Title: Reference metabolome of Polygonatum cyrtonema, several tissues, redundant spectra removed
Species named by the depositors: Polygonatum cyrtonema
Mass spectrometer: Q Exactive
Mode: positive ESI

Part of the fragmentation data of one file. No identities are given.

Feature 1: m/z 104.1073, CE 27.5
53.9725 / 9
54.4558 / 10
60.0815 / 70
69.4033 / 29
69.4074 / 79
89.8329 / 9
98.2157 / 16
104.1073 / 100

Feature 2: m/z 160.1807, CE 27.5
72.0814 / 100
126.1276 / 12
160.1806 / 2

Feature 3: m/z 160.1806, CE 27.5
72.0814 / 100
126.1277 / 12
160.1806 / 3

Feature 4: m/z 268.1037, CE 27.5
136.0616 / 100

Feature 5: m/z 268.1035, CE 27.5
136.0616 / 100
268.1037 / 7

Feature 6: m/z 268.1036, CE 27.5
136.0616 / 100
268.1037 / 5

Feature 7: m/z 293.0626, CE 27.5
69.9239 / 29
82.9983 / 5
161.9951 / 24
293.0627 / 100

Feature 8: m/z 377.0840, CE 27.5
51.3744 / 6
58.2185 / 6
69.5897 / 60
86.0969 / 7
131.3753 / 7
258.5145 / 7
320.8726 / 8
377.0835 / 100

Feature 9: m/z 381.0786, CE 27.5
50.6425 / 6
71.3377 / 13
72.4550 / 5
86.5907 / 6
117.5443 / 5
117.7100 / 6
118.1537 / 7
123.4293 / 6
381.0782 / 100

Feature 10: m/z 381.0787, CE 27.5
50.4937 / 6
52.9905 / 6
57.8430 / 6
70.6890 / 6
70.8945 / 16
75.6039 / 6
188.3001 / 7
238.4694 / 7
264.6321 / 6
381.0783 / 100

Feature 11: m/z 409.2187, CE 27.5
55.0551 / 1
70.0656 / 1
81.0706 / 1
93.0702 / 1
309.1904 / 1
327.2011 / 1
335.1714 / 1
353.1800 / 1
409.2190 / 100

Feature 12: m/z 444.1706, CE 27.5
56.0502 / 34
102.0552 / 100

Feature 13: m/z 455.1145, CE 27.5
112.8959 / 100
455.1154 / 33

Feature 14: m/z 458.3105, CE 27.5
58.0659 / 100

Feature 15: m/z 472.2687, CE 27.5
58.0659 / 100
70.0276 / 4
119.0856 / 7

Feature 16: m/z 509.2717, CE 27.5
67.0547 / 1
72.0815 / 1
81.0702 / 1
93.0704 / 1
95.0856 / 1
107.0860 / 1
162.2077 / 1
291.1779 / 1
447.2166 / 1
509.2715 / 100

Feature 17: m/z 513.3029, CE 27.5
57.0707 / 1
69.0707 / 1
70.0658 / 1
81.0704 / 1
86.0970 / 1
163.9019 / 1
180.0446 / 1
256.2639 / 1
257.2666 / 1
283.2609 / 1
509.8615 / 1
513.3027 / 100

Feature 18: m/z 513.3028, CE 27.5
57.0706 / 1
86.0971 / 1
87.0555 / 1
89.0606 / 1
294.3076 / 1
372.9665 / 1
513.3030 / 100

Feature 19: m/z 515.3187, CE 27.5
81.0704 / 1
107.0856 / 1
119.0849 / 1
140.9809 / 1
313.2725 / 1
332.7513 / 1
515.3184 / 100

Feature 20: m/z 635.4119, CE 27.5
62.1409 / 1
68.5471 / 1
71.6964 / 1
71.7001 / 2
73.6988 / 1
82.2681 / 1
84.3271 / 1
89.0606 / 1
101.6956 / 1
105.4087 / 1
106.3781 / 1
155.0273 / 1
635.4125 / 100

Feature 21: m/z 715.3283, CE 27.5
69.4737 / 5
715.3290 / 100

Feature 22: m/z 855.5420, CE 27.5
220.0795 / 1
256.1630 / 1
577.7287 / 1
855.5420 / 100

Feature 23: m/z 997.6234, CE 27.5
70.0658 / 2
86.0969 / 26
98.9845 / 2
104.1073 / 2
124.9998 / 16
184.0731 / 100
502.3293 / 2
520.3392 / 20
